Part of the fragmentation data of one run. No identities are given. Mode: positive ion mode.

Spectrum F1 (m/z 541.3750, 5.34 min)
# M/Z,Relative intensity
114.0922,1.00
209.1668,0.10
210.1475,0.34
210.1584,0.20
228.1611,0.22
241.1550,0.49
266.2143,0.38
284.2222,0.32
301.2480,0.15
340.2611,0.11
341.2448,0.11
392.2897,0.08
393.2786,0.33
397.3042,0.15
411.2870,0.57
412.2933,0.10
523.3863,0.81
524.3819,0.28

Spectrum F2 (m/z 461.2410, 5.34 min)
# M/Z,Relative intensity
89.0616,0.89
112.1099,0.21
112.1158,0.16
114.0907,0.24
131.0742,0.09
133.0864,1.00
144.0747,0.25
144.0831,0.09
166.0895,0.08
166.0985,0.16
175.0659,0.15
177.1134,0.32
207.0696,0.08
210.1499,0.13
221.1373,0.09
261.1416,0.10
390.1885,0.07
443.2325,0.08

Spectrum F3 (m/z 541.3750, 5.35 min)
# M/Z,Relative intensity
114.0920,0.98
210.1501,0.49
224.1280,0.14
228.1605,0.27
241.1550,0.52
266.2136,0.46
284.2235,0.28
301.2506,0.19
340.2616,0.28
341.2484,0.17
392.2894,0.11
393.2759,0.27
397.3051,0.25
397.3221,0.10
411.2877,0.53
412.2864,0.17
523.3870,1.00
524.3941,0.26

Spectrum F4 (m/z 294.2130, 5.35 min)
# M/Z,Relative intensity
95.0860,0.20
107.0860,0.18
109.1017,0.25
111.0445,0.09
111.0814,0.08
112.1129,0.13
121.1023,0.18
125.0600,1.00
137.1339,0.45
149.1332,0.39
153.0932,0.08
165.1280,0.36
166.1599,0.25
167.1442,0.32
183.1385,0.88
194.1549,0.08
195.1387,0.76
212.1646,0.84

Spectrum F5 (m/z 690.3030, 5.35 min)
# M/Z,Relative intensity
105.0339,0.03
118.0650,0.03
129.0666,0.51
146.0607,1.00
147.0759,0.28
190.1231,0.24
191.1251,0.02
218.1184,0.71
219.1190,0.04
219.1282,0.03
274.1202,0.02
275.1040,0.02
292.1295,0.71
293.1348,0.05
337.1921,0.04
363.1720,0.08
509.2401,0.75
510.2457,0.17

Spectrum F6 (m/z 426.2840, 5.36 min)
# M/Z,Relative intensity
100.1127,0.14
112.1133,0.14
114.0929,1.00
148.1213,0.09
170.0840,0.30
182.1563,0.12
187.1091,0.20
196.1712,0.13
209.1669,0.20
210.1495,0.27
213.1962,0.07
220.1826,0.06
226.1938,0.06
227.1750,0.07
228.1599,0.07
268.2159,0.17
276.7287,0.06
326.2801,0.12

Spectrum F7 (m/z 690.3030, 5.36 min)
# M/Z,Relative intensity
118.0673,0.04
120.0825,0.05
129.0657,0.47
130.0517,0.06
146.0603,1.00
147.0625,0.04
147.0752,0.20
190.1236,0.27
218.1180,0.73
219.1216,0.05
235.1085,0.04
292.1293,0.71
293.1328,0.08
337.1888,0.05
363.1729,0.08
509.2416,0.74
510.2430,0.17
690.3098,0.03

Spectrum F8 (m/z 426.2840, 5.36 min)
# M/Z,Relative intensity
100.1123,0.11
112.1133,0.12
114.0918,1.00
148.1218,0.12
155.1326,0.10
170.0826,0.26
182.1538,0.14
187.1107,0.11
196.1697,0.17
209.1669,0.16
210.1494,0.26
212.1726,0.08
220.1851,0.10
227.1828,0.08
228.1601,0.09
268.2125,0.16
276.7252,0.11
322.2487,0.16

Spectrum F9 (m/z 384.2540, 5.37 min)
# M/Z,Relative intensity
96.0827,0.09
100.0766,0.06
100.1145,0.06
112.1125,0.47
113.1125,0.05
114.0915,1.00
148.1215,0.04
155.1315,0.04
166.1193,0.04
196.1727,0.04
209.1612,0.09
209.1692,0.07
213.1970,0.06
227.1755,0.06
228.1630,0.14
302.1744,0.05
326.2836,0.08
379.3026,0.05

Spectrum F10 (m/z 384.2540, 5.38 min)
# M/Z,Relative intensity
96.0814,0.07
100.1122,0.13
112.1128,0.45
112.1199,0.08
113.1150,0.10
114.0912,1.00
115.0961,0.07
148.1219,0.07
196.1772,0.08
209.1572,0.06
209.1689,0.11
210.1492,0.22
213.2024,0.08
220.1954,0.10
228.1569,0.11
228.1695,0.08
322.2498,0.15
384.2554,0.11

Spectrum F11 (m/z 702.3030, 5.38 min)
# M/Z,Relative intensity
118.0660,0.04
129.0662,0.53
131.0486,0.07
146.0605,1.00
147.0767,0.20
178.1233,0.04
202.1233,0.18
203.0853,0.05
206.1175,0.16
230.1186,0.61
231.1219,0.06
292.1289,0.59
293.1320,0.08
375.1721,0.04
473.2059,0.05
521.2411,0.53
522.2419,0.14
702.3107,0.03

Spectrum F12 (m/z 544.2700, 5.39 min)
# M/Z,Relative intensity
112.1135,0.98
145.0476,0.10
145.0603,0.04
172.1334,0.33
187.0576,0.09
205.0701,0.06
216.0843,0.04
262.1826,0.04
280.1552,0.11
280.1706,0.05
298.1624,0.07
298.1763,0.13
316.1772,1.00
317.1803,0.14
371.2345,0.09
399.3156,0.04
472.8091,0.08
473.2289,0.05

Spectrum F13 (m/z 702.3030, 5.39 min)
# M/Z,Relative intensity
118.0671,0.05
120.0813,0.03
129.0669,0.47
131.0526,0.09
146.0618,1.00
147.0637,0.10
147.0758,0.17
178.1247,0.06
202.1247,0.20
203.0890,0.03
206.1169,0.20
230.1193,0.56
231.1224,0.09
292.1297,0.53
293.1357,0.06
473.2036,0.06
521.2397,0.58
522.2473,0.14

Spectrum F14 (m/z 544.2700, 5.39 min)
# M/Z,Relative intensity
109.0287,0.07
112.1132,1.00
112.1194,0.33
114.0897,0.09
145.0516,0.12
172.1339,0.33
187.0631,0.14
207.0665,0.09
216.0823,0.07
280.1525,0.15
281.1559,0.06
298.1677,0.19
316.1768,0.82
316.1889,0.23
317.1756,0.11
317.1917,0.07
386.7839,0.06
526.2811,0.06

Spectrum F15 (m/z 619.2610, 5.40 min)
# M/Z,Relative intensity
103.0571,0.03
105.0337,0.11
120.0811,0.97
121.0847,0.06
134.0611,0.08
146.0608,0.11
162.0552,0.67
163.0559,0.02
163.0645,0.02
231.1514,0.04
259.1447,0.02
277.1547,1.00
278.1590,0.11
281.1278,0.10
307.1092,0.05
438.2029,0.06
439.2103,0.03

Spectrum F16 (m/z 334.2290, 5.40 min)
# M/Z,Relative intensity
83.0854,0.12
96.0800,0.10
100.1132,0.81
100.1226,0.10
114.0920,1.00
141.1130,0.15
141.1246,0.15
142.1262,0.33
182.1557,0.33
209.1652,0.19
210.1497,0.30
213.1787,0.13
213.1949,0.19
227.1729,0.11
235.1801,0.17
252.1549,0.10
252.1683,0.10
317.2266,0.14

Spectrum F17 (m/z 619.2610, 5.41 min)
# M/Z,Relative intensity
103.0594,0.02
105.0336,0.09
120.0811,0.98
121.0808,0.04
121.0886,0.04
134.0623,0.08
146.0602,0.14
162.0547,0.71
163.0582,0.04
231.1492,0.04
277.1552,1.00
278.1607,0.13
281.1290,0.09
307.1089,0.06
438.2042,0.06
439.2127,0.02

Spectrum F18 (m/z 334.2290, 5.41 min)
# M/Z,Relative intensity
83.0888,0.09
100.1123,0.72
101.1167,0.10
114.0923,1.00
115.0999,0.19
141.1128,0.16
142.1202,0.11
178.1246,0.12
182.1541,0.23
184.1699,0.15
196.1734,0.26
201.1960,0.16
209.1640,0.12
210.1522,0.26
213.1963,0.15
227.1797,0.13
252.1359,0.13
334.2300,0.14

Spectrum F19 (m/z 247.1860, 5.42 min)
# M/Z,Relative intensity
83.0606,1.00
84.0643,0.03
165.1388,0.87
166.1427,0.07

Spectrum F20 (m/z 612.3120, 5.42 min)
# M/Z,Relative intensity
118.0877,0.15
133.1010,0.06
151.1136,0.06
165.0531,0.11
182.0819,0.87
183.0847,0.06
222.1855,1.00
223.1912,0.08
240.1978,0.50
250.1809,0.21
263.1417,0.06
268.1917,0.56
269.1947,0.09
345.1434,0.14
413.2450,0.25
414.2465,0.07
431.2550,0.47
432.2592,0.10

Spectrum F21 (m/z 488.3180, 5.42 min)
# M/Z,Relative intensity
59.0503,0.05
80.0541,0.10
89.0592,0.80
100.1180,0.05
101.0592,0.05
102.0690,0.12
103.0751,0.28
112.1143,0.14
114.0924,0.10
124.0812,0.13
133.0864,1.00
134.0945,0.05
146.0937,0.05
147.1028,0.52
155.1029,0.05
177.1132,0.10
191.1347,0.09
210.1472,0.05

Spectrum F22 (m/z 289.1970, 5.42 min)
# M/Z,Relative intensity
107.0577,0.04
107.0644,0.07
110.0604,0.03
125.0713,1.00
126.0745,0.07
162.1247,0.03
177.1412,0.03
189.1389,0.08
190.1234,0.68
191.1193,0.02
191.1306,0.03
192.1401,0.05
207.1498,0.96
208.1330,0.03
208.1525,0.11
208.1717,0.03

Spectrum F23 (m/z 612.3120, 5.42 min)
# M/Z,Relative intensity
118.0868,0.20
120.0827,0.06
133.1018,0.08
151.1145,0.10
164.0692,0.07
165.0552,0.15
182.0805,0.83
222.1858,1.00
223.1872,0.07
223.1988,0.06
240.1957,0.46
250.1817,0.14
263.1389,0.11
268.1908,0.60
345.1435,0.13
413.2460,0.21
431.2530,0.46
432.2574,0.09

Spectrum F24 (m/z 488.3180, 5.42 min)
# M/Z,Relative intensity
80.0574,0.05
87.0441,0.06
89.0605,1.00
102.0666,0.10
102.0732,0.08
103.0762,0.34
112.1109,0.11
124.0814,0.09
133.0862,0.97
146.0948,0.09
147.1001,0.18
147.1073,0.14
155.0966,0.08
177.1142,0.13
191.1303,0.14
228.1620,0.05
466.8202,0.05
488.3213,0.10

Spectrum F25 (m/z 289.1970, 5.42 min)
# M/Z,Relative intensity
80.0492,0.02
107.0601,0.13
125.0713,0.82
126.0758,0.03
162.1307,0.03
177.1417,0.02
189.1398,0.07
190.1237,0.49
191.1272,0.05
192.1391,0.06
192.1468,0.02
207.1498,1.00
208.1274,0.02
208.1376,0.03
208.1547,0.07
259.2222,0.02

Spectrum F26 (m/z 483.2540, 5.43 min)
# M/Z,Relative intensity
89.0597,0.94
100.1178,0.10
112.1128,0.25
114.0928,0.33
114.0992,0.11
133.0862,1.00
144.0764,0.36
166.0894,0.09
177.1138,0.60
209.1678,0.14
210.1484,0.14
266.2094,0.11
336.2282,0.10
402.2007,0.10
435.2174,0.09
435.3342,0.09
466.3171,0.12
483.2555,0.44

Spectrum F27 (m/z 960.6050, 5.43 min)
# M/Z,Relative intensity
89.0597,0.03
131.0712,0.01
133.0865,0.08
175.0973,0.01
177.1128,0.04
221.1393,0.02
265.1683,0.01
309.1913,0.01
397.2447,0.01
441.2702,0.01
485.2965,0.01
943.5706,0.28
944.5728,0.14
945.5861,0.01
960.5954,1.00

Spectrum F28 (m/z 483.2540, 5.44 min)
# M/Z,Relative intensity
89.0600,1.00
100.1134,0.17
112.1139,0.44
114.0931,0.64
115.0938,0.13
128.0730,0.10
133.0853,0.91
133.0965,0.59
144.0773,0.65
177.1138,0.42
188.0938,0.12
210.1521,0.14
227.1801,0.25
268.2105,0.13
326.2920,0.12
466.2511,0.14
466.3774,0.13
483.2555,0.32

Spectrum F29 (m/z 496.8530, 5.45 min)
# M/Z,Relative intensity
114.0923,1.00
196.1701,0.16
209.1665,0.15
210.1485,0.16
210.1590,0.11
227.1750,0.13
228.1623,0.11
268.2072,0.13
268.2167,0.24
268.7211,0.12
276.7303,0.14
322.2513,0.10
324.7566,0.20
325.2580,0.09
333.2735,0.10
340.2608,0.09
435.3390,0.09
439.3586,0.08

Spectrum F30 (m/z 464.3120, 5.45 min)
# M/Z,Relative intensity
112.1136,0.05
114.0923,0.29
196.1659,0.03
196.1781,0.03
209.1662,0.05
210.1481,0.07
213.1927,0.04
220.1857,0.03
227.1749,0.04
228.1573,0.05
268.2133,0.07
268.7257,0.03
322.2449,0.03
323.2352,0.03
326.2762,0.05
389.8084,0.03
439.3646,0.04
464.3076,1.00

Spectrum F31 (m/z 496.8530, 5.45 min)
# M/Z,Relative intensity
112.1172,0.11
114.0914,1.00
196.1716,0.21
209.1651,0.14
210.1489,0.41
212.1763,0.12
227.1760,0.24
268.2125,0.19
268.2221,0.12
268.7170,0.12
276.7330,0.16
324.7567,0.27
325.2591,0.18
333.2679,0.14
340.2606,0.16
341.2504,0.18
435.3429,0.12
439.3635,0.14

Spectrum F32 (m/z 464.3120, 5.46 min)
# M/Z,Relative intensity
112.1116,0.07
114.0921,0.20
148.1210,0.03
196.1679,0.04
207.0697,0.03
209.1657,0.02
210.1447,0.03
210.1556,0.04
213.2011,0.04
220.1976,0.04
227.1794,0.03
268.2152,0.05
268.7149,0.02
322.2438,0.03
324.7596,0.03
326.2825,0.04
326.2938,0.03
464.3095,1.00

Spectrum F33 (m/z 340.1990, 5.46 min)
# M/Z,Relative intensity
83.0860,0.03
100.1124,0.20
147.0446,0.03
147.0806,0.31
148.0845,0.02
171.0810,0.06
199.0762,0.03
199.1122,0.03
213.1276,0.04
223.1122,0.07
226.0992,0.04
241.1228,1.00
241.2803,0.03
242.1262,0.15

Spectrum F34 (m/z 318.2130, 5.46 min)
# M/Z,Relative intensity
106.0661,0.02
114.0913,0.03
190.1629,0.03
218.1542,1.00
219.1566,0.11
219.1665,0.03
236.1655,0.71
237.1667,0.09

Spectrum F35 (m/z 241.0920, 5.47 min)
# M/Z,Relative intensity
91.0545,0.68
107.0500,0.33
117.0696,0.18
119.0495,0.34
119.0851,0.31
128.0623,0.18
147.0447,0.56
147.0810,0.72
157.0656,0.18
159.0914,1.00
165.0705,0.46
171.0812,0.53
172.0885,0.38
183.0809,0.39
198.1042,0.27
208.0884,0.38
211.0753,0.62
226.0993,0.32

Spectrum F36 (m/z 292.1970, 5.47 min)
# M/Z,Relative intensity
97.0776,0.03
107.0733,0.02
120.0769,0.03
120.0843,0.04
134.1029,0.02
163.1361,0.03
176.1460,0.05
210.1679,0.03
211.1440,0.38
246.2242,0.15
274.2166,1.00
275.2204,0.16

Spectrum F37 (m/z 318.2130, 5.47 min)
# M/Z,Relative intensity
100.1124,0.02
114.0972,0.02
190.1558,0.02
218.1544,1.00
219.1537,0.06
219.1683,0.04
236.1655,0.82
237.1653,0.05

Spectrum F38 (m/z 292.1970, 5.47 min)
# M/Z,Relative intensity
120.0812,0.05
127.0881,0.02
134.0999,0.03
163.1336,0.03
190.1644,0.02
193.1388,0.03
209.1678,0.02
210.1685,0.06
211.1456,0.43
246.2233,0.13
247.2267,0.03
274.2165,1.00
275.2189,0.16

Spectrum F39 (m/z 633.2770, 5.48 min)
# M/Z,Relative intensity
120.0809,0.81
121.0852,0.03
146.0600,0.10
148.0759,0.05
176.0704,0.55
177.0752,0.04
231.1504,0.03
277.1546,1.00
278.1582,0.13
295.1442,0.12
321.1238,0.06
452.2174,0.09
453.2227,0.03

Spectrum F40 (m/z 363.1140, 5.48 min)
# M/Z,Relative intensity
100.1142,0.27
112.1132,1.00
114.0966,0.25
120.0841,0.15
157.0843,0.94
158.0934,0.15
211.1649,0.17
223.1508,0.23
246.1886,0.15
247.0623,0.59
247.0763,0.18
254.2450,0.15
263.1820,0.15
264.1988,0.16
281.1352,0.15
281.1868,0.42
305.1014,0.93
306.1111,0.14

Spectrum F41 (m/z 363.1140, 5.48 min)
# M/Z,Relative intensity
100.1136,0.32
112.1125,0.97
112.1207,0.37
114.0930,0.38
149.0254,0.37
157.0808,0.59
157.0892,0.74
247.0545,0.50
247.0673,0.21
268.2182,0.18
281.1745,0.21
281.1862,0.38
281.1998,0.22
282.2085,0.33
305.1005,1.00
305.1110,0.42
305.2185,0.20
306.1089,0.38

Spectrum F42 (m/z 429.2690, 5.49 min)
# M/Z,Relative intensity
83.0867,0.04
100.1128,0.13
128.0721,0.06
138.1287,0.04
166.1227,0.25
182.1551,0.10
209.1638,0.04
210.1490,1.00
211.1539,0.10
227.1762,0.10
228.1605,0.17
245.1872,0.05
249.1863,0.04
266.2117,0.80
267.2159,0.11
284.2232,0.11
301.2508,0.05
393.2744,0.06

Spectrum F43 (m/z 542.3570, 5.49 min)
# M/Z,Relative intensity
112.1193,0.03
114.0915,1.00
115.0924,0.04
115.1000,0.04
227.1785,0.06
228.1601,0.87
229.1649,0.09
245.1885,0.11
279.2062,0.08
280.1906,0.03
297.2203,0.03
298.2032,0.08
393.2792,0.02
410.3051,0.13
411.2860,0.17
412.2959,0.05
524.3696,0.17
525.3705,0.04

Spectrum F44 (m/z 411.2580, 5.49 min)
# M/Z,Relative intensity
83.0904,0.10
100.1123,0.23
112.1119,0.62
112.1195,0.11
114.0920,0.38
128.0722,0.14
166.1223,0.29
182.1544,0.19
197.0434,0.36
209.1652,0.08
210.1503,1.00
215.0894,0.25
227.1739,0.25
228.1635,0.17
237.0758,0.82
238.0786,0.09
266.2143,0.37
329.1608,0.10

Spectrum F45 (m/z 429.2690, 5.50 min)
# M/Z,Relative intensity
83.0864,0.03
100.1115,0.10
138.1279,0.05
166.1236,0.29
182.1550,0.12
209.1661,0.05
210.1492,1.00
211.1531,0.11
227.1753,0.12
228.1606,0.16
245.1856,0.06
249.1850,0.04
265.2266,0.04
266.2113,0.75
267.2155,0.11
283.2360,0.03
284.2234,0.13
301.2513,0.05

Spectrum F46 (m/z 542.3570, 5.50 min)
# M/Z,Relative intensity
112.1129,0.08
114.0915,1.00
123.0720,0.05
210.1502,0.05
227.1775,0.06
228.1596,0.61
229.1624,0.09
245.1849,0.06
279.2100,0.08
280.1873,0.04
298.2028,0.05
410.2939,0.04
411.2799,0.11
412.2848,0.04
524.3644,0.08
524.3859,0.05
525.3890,0.05
542.3602,0.11

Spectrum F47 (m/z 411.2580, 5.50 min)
# M/Z,Relative intensity
100.1119,0.23
111.0448,0.15
112.1128,0.78
114.0905,0.52
114.0973,0.25
138.1312,0.11
149.0289,0.12
157.0500,0.26
166.1249,0.30
182.1578,0.20
197.0451,0.34
210.1497,0.78
215.0921,0.32
228.1650,0.18
237.0749,1.00
238.0775,0.11
241.1310,0.10
266.2127,0.40

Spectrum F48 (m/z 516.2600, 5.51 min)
# M/Z,Relative intensity
516.2819,1.00
516.3487,0.01

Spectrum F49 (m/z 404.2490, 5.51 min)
# M/Z,Relative intensity
112.1120,0.14
135.0883,0.03
152.1449,0.02
152.1525,0.06
270.1692,0.04
285.1729,0.03
304.1520,0.06
304.1902,0.15
304.2054,0.08
305.1908,0.04
306.2051,0.03
322.1625,0.03
322.2016,1.00
323.1273,0.02
323.1654,0.03
323.2076,0.19
386.1998,0.04
404.2436,0.03

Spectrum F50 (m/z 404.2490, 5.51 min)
# M/Z,Relative intensity
100.1147,0.04
112.1118,0.11
114.0918,0.10
152.1447,0.08
166.1303,0.03
177.1057,0.04
183.0549,0.03
188.0873,0.04
209.1192,0.04
276.1149,0.03
304.1404,0.11
304.1920,0.24
305.1931,0.06
305.2228,0.09
318.1550,0.04
322.2015,1.00
322.2531,0.04
323.2007,0.17

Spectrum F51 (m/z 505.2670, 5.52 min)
# M/Z,Relative intensity
89.0610,0.97
112.1150,0.23
114.0807,0.17
114.0906,0.33
114.0990,0.10
133.0858,1.00
135.0857,0.12
144.0767,0.50
166.0861,0.29
177.1152,0.55
188.0979,0.18
209.1644,0.11
210.1512,0.18
221.1375,0.09
228.1641,0.10
324.7556,0.12
437.0020,0.10
438.2446,0.11

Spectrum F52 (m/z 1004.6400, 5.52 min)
# M/Z,Relative intensity
89.0586,0.03
89.0633,0.03
133.0859,0.24
175.0939,0.04
177.1113,0.10
177.1217,0.03
221.1382,0.06
265.1656,0.04
309.1950,0.03
353.2161,0.03
485.2982,0.04
573.3459,0.02
987.5956,1.00
988.6011,0.43
989.6041,0.03

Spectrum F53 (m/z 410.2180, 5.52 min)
# M/Z,Relative intensity
88.0391,0.13
91.0560,0.18
112.1134,0.58
114.0907,0.15
116.0324,0.15
116.0402,0.14
121.1030,0.17
133.1036,0.13
134.0442,0.33
151.1119,0.14
157.0530,0.13
197.0449,0.32
215.0885,0.13
215.0988,0.22
237.0759,1.00
277.2182,0.27
346.2408,0.15
410.2171,0.16

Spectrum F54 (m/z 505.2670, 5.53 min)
# M/Z,Relative intensity
89.0595,0.50
112.1137,0.25
114.0929,0.23
128.0793,0.07
131.0713,0.07
133.0862,0.66
135.0869,0.08
144.0758,0.25
177.1077,0.07
177.1163,0.12
210.1457,0.08
221.1367,0.16
227.1731,0.07
239.1609,0.06
373.9781,0.08
435.2241,0.07
487.2660,0.07
505.2715,1.00

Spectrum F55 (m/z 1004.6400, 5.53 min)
# M/Z,Relative intensity
89.0592,0.07
133.0842,0.13
133.0920,0.10
133.0979,0.03
177.1116,0.11
221.1409,0.07
265.1657,0.06
353.2203,0.04
397.2416,0.03
441.2636,0.03
987.5975,1.00
988.6008,0.52

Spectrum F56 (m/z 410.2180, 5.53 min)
# M/Z,Relative intensity
100.1131,0.12
107.0855,0.16
112.1128,0.71
114.0926,0.45
123.0826,0.12
134.0444,0.52
147.1185,0.23
149.1321,0.14
151.1139,0.15
157.0523,0.33
165.1299,0.33
166.1241,0.14
182.1578,0.19
197.0430,0.47
215.0937,0.29
237.0759,1.00
277.2228,0.21
311.1841,0.16

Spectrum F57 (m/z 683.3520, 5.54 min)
# M/Z,Relative intensity
120.0810,0.46
146.0598,0.07
177.1064,0.03
180.1402,0.04
203.0833,0.02
208.1329,0.16
226.1449,0.07
277.1544,1.00
278.1569,0.10
327.2072,0.07
353.1871,0.08
371.1971,0.05
484.2833,0.08
485.2884,0.03
502.2938,0.26
503.2982,0.06

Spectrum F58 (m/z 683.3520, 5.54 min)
# M/Z,Relative intensity
120.0809,0.51
121.0852,0.03
133.1000,0.02
146.0596,0.09
180.1406,0.03
203.0828,0.04
208.1347,0.17
226.1440,0.08
277.1548,1.00
278.1606,0.12
327.2084,0.08
353.1894,0.07
371.1979,0.03
484.2825,0.07
502.2938,0.24
503.2861,0.03
503.3024,0.03

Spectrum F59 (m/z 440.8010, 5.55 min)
# M/Z,Relative intensity
100.1150,0.10
112.1112,0.10
114.0914,1.00
155.1310,0.06
170.1520,0.07
182.1540,0.07
184.1710,0.45
196.1714,0.10
198.1500,0.36
209.1647,0.15
210.1487,0.62
227.1736,0.06
228.1601,0.18
268.2153,0.13
276.7289,0.06
326.2776,0.06
337.2177,0.06
341.2461,0.08

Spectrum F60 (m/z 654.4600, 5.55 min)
# M/Z,Relative intensity
210.1496,0.14
227.1757,0.10
228.1617,0.05
244.2019,0.06
284.2184,0.06
337.2117,0.12
354.2392,0.23
411.2794,0.06
411.2964,0.12
453.3457,0.11
454.3344,0.12
509.4167,0.06
510.3937,0.11
527.4249,0.08
619.4514,0.05
636.4676,1.00
637.4613,0.85
638.4532,0.15

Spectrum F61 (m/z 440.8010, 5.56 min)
# M/Z,Relative intensity
100.1141,0.08
112.1136,0.11
114.0917,1.00
155.1309,0.09
170.1543,0.14
184.1696,0.37
196.1682,0.09
198.1494,0.27
209.1653,0.13
210.1492,0.56
213.1972,0.07
227.1806,0.09
228.1614,0.22
245.1902,0.08
268.2128,0.16
297.2538,0.06
322.2530,0.06
337.2133,0.06

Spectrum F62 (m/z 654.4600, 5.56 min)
# M/Z,Relative intensity
112.1116,0.08
210.1462,0.11
210.1559,0.09
227.1788,0.08
228.1610,0.09
244.2025,0.12
284.2290,0.08
337.2172,0.14
354.2382,0.24
355.2445,0.07
411.2856,0.21
454.3275,0.10
510.3909,0.12
527.4176,0.12
528.4324,0.06
636.4688,0.96
637.4651,1.00
638.4598,0.20

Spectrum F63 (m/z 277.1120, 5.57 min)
# M/Z,Relative intensity
83.0852,0.05
96.0448,0.71
100.1096,0.04
139.0276,0.05
139.0343,0.07
160.1120,0.05
162.1320,0.03
169.0446,0.03
177.1347,0.03
177.1458,0.04
178.1230,1.00
179.1245,0.04
179.1352,0.04
195.1441,0.03
195.1546,0.05
196.1136,0.21
232.2065,0.03
259.2182,0.10

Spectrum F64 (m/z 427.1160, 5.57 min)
# M/Z,Relative intensity
100.1152,0.23
112.1144,0.36
114.0897,0.77
196.1716,0.14
210.1475,0.25
212.1750,0.13
217.0695,0.33
227.1741,0.12
247.0772,0.43
253.2260,0.11
266.2079,0.13
268.2181,0.12
277.0915,0.83
307.1034,1.00
308.1073,0.13
337.1106,0.76
367.1241,0.68
397.1316,0.35

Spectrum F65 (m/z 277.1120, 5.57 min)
# M/Z,Relative intensity
96.0447,0.56
98.0615,0.04
134.0944,0.03
139.0279,0.06
139.0365,0.08
160.1121,0.04
162.1310,0.03
169.0438,0.11
177.1426,0.03
178.1232,1.00
179.1238,0.04
179.1323,0.05
195.1479,0.08
195.1567,0.04
196.1125,0.17
196.1291,0.03
231.0607,0.03
259.2172,0.14

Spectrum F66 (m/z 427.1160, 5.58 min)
# M/Z,Relative intensity
100.1132,0.27
112.1123,0.52
112.1195,0.13
114.0912,1.00
117.0521,0.17
148.1220,0.20
182.1555,0.19
196.1696,0.13
210.1485,0.33
210.1615,0.21
247.0764,0.19
277.0897,0.40
307.0982,0.44
307.1131,0.27
322.2481,0.17
337.1120,0.46
367.1217,0.53
397.1331,0.23

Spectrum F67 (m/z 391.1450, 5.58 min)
# M/Z,Relative intensity
100.1106,0.25
100.1167,0.36
111.0431,0.21
112.1132,1.00
114.0928,0.73
135.0857,0.16
172.1608,0.13
209.1691,0.31
210.1496,0.45
242.1200,0.17
276.7262,0.15
292.1606,0.15
309.1974,0.13
309.2205,0.15
323.2457,0.14
326.2868,0.17
343.3075,0.13
373.2521,0.14

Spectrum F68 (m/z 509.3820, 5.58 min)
# M/Z,Relative intensity
100.1120,0.02
114.0929,0.03
209.1653,0.03
213.1971,0.04
326.2818,0.02
378.3120,0.14
379.3183,0.02
396.3256,0.03
491.3958,1.00
492.3991,0.28

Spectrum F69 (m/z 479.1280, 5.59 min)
# M/Z,Relative intensity
112.1121,0.06
149.0249,0.06
207.0655,0.20
208.0681,0.02
215.0555,0.03
229.0510,0.07
265.1074,1.00
266.1046,0.02
266.1144,0.07
305.0998,0.06
375.1050,0.03
421.1110,0.05

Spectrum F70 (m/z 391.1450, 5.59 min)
# M/Z,Relative intensity
83.0885,0.16
100.1133,0.61
112.1135,1.00
114.0923,0.62
135.0795,0.18
182.1575,0.44
184.1697,0.24
196.1680,0.16
201.1977,0.22
209.1625,0.25
210.1483,0.38
213.1779,0.33
227.1803,0.25
244.1310,0.16
260.1324,0.27
291.1642,0.16
326.2866,0.17
373.2361,0.18

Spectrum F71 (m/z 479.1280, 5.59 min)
# M/Z,Relative intensity
112.1113,0.05
112.1173,0.02
149.0217,0.03
149.0299,0.02
189.0561,0.03
207.0658,0.18
215.0533,0.03
229.0481,0.07
265.1077,1.00
266.1101,0.08
266.1248,0.02
305.0971,0.03
305.1115,0.02
375.1053,0.04
421.1122,0.06

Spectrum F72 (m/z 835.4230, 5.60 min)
# M/Z,Relative intensity
425.1996,0.01
425.2165,0.01
570.2585,0.02
817.4137,0.32
818.4163,0.15
835.4244,1.00

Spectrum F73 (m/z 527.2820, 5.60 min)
# M/Z,Relative intensity
89.0599,0.90
89.0681,0.16
112.1096,0.07
114.0955,0.19
133.0869,1.00
144.0760,0.77
166.0885,0.31
177.1105,0.31
177.1221,0.10
184.1335,0.07
188.0995,0.07
207.0693,0.13
210.1511,0.13
221.1412,0.07
279.2079,0.07
375.2005,0.07
491.4136,0.09
509.4063,0.08

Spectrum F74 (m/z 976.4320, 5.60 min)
# M/Z,Relative intensity
608.2366,0.02
671.2827,0.03
754.3247,0.01
755.3107,0.04
756.3101,0.01
772.3311,0.06
773.3307,0.02
773.3546,0.01
794.3209,0.01
812.3217,0.02
914.3877,0.01
931.4052,0.03
932.4113,0.02
941.3998,0.01
958.4109,0.33
959.4069,0.33
960.3996,0.07
976.4216,1.00

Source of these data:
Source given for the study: cover crops
Preparation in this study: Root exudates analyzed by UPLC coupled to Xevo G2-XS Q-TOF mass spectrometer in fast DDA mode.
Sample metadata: material: root exudate
Dataset: CoverCrop RootExudates LCMS/MS DDA
Keywords: cover crops
MassIVE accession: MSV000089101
